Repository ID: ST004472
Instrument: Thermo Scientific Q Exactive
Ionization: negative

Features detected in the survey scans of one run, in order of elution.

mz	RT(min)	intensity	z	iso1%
136.991	4.28	4.8e4	-	-
201.040	4.28	4.8e4	-	-
185.039	4.28	4.8e4	-	-
164.071	4.28	4.6e4	-	-
114.019	4.28	4.5e4	-	-
78.986	4.28	4.5e4	-	-
191.047	4.28	4.3e4	-	-
175.051	4.28	4.1e4	-	-
235.181	4.30	3.8e5	-	-
313.094	4.30	3.7e5	-	-
255.171	4.30	2.7e5	-	-
199.134	4.30	2.6e5	-	-
130.087	4.30	2.1e5	-	-
149.024	4.30	2.1e5	-	-
217.042	4.30	1.9e5	-	-
185.118	4.30	1.9e5	-	-
141.092	4.30	1.7e5	-	-
233.002	4.30	1.7e5	-	-
167.035	4.30	1.4e5	-	-
189.067	4.30	1.3e5	-	-
157.087	4.30	1.2e5	-	-
330.109	4.30	1.2e5	-	-
409.092	4.30	1.1e5	-	-
277.155	4.30	1.0e5	-	-
185.082	4.30	1.0e5	-	-
127.076	4.30	1.0e5	-	-
289.156	4.30	9.6e4	-	-
187.097	4.30	8.9e4	-	-
185.035	4.30	8.7e4	-	-
178.051	4.30	7.9e4	-	-
112.040	4.30	7.8e4	-	-
176.035	4.30	7.5e4	-	-
203.046	4.30	7.5e4	-	-
122.025	4.30	7.4e4	-	-
201.113	4.30	7.4e4	-	-
183.102	4.30	7.2e4	-	-
168.030	4.30	7.0e4	-	-
163.015	4.30	7.0e4	-	-
167.046	4.30	6.5e4	-	-
206.082	4.30	6.5e4	-	-
197.118	4.30	6.4e4	-	-
192.030	4.30	6.1e4	-	-
311.223	4.30	6.0e4	-	-
139.076	4.30	6.0e4	-	-
233.057	4.30	5.5e4	-	-
113.061	4.30	5.4e4	-	-
139.015	4.30	5.3e4	-	-
142.051	4.30	4.6e4	-	-
198.113	4.30	4.5e4	-	-
120.056	4.30	4.3e4	-	-
134.025	4.30	4.2e4	-	-
189.030	4.30	4.2e4	-	-
127.040	4.30	4.0e4	-	-
112.015	4.30	3.9e4	-	-
87.045	4.32	4.5e5	-	-
267.090	4.32	3.9e5	-	-
156.030	4.32	3.6e5	-	-
154.051	4.32	3.6e5	-	-
279.098	4.32	3.5e5	-	-
85.029	4.32	3.1e5	-	-
140.035	4.32	2.5e5	-	-
766.539	4.32	2.4e5	-	-
170.046	4.32	2.3e5	-	-
124.040	4.32	2.0e5	-	-
218.093	4.32	1.9e5	-	-
98.025	4.32	1.9e5	-	-
150.056	4.32	1.9e5	-	-
196.061	4.32	1.9e5	-	-
161.035	4.32	1.7e5	-	-
215.015	4.32	1.5e5	-	-
373.115	4.32	1.4e5	-	-
125.035	4.32	7.7e4	-	-
134.894	4.32	6.7e4	-	-
169.087	4.32	6.6e4	-	-
178.014	4.32	6.5e4	-	-
126.019	4.32	5.5e4	-	-
236.997	4.32	5.4e4	-	-
217.012	4.32	5.4e4	-	-
137.024	4.32	5.2e4	-	-
120.987	4.32	4.8e4	-	-
200.056	4.32	4.6e4	-	-
99.045	4.32	4.2e4	-	-
128.035	4.32	4.1e4	-	-
137.035	4.32	4.1e4	-	-
139.040	4.32	4.1e4	-	-
165.078	4.35	2.5e5	-	-
263.115	4.35	1.4e5	-	-
324.135	4.35	8.3e4	-	-
137.083	4.35	7.2e4	-	-
261.034	4.35	6.8e4	-	-
357.155	4.35	4.6e4	-	-
297.134	4.37	1.1e5	-	-
146.908	4.37	5.0e4	-	-
114.936	4.40	4.2e5	-	-
116.934	4.40	1.8e5	-	-
86.025	4.40	1.6e5	-	-
336.898	4.40	8.9e4	1	23
197.093	4.40	4.4e4	-	-
306.103	4.42	7.8e4	-	-
173.957	4.42	7.1e4	-	-
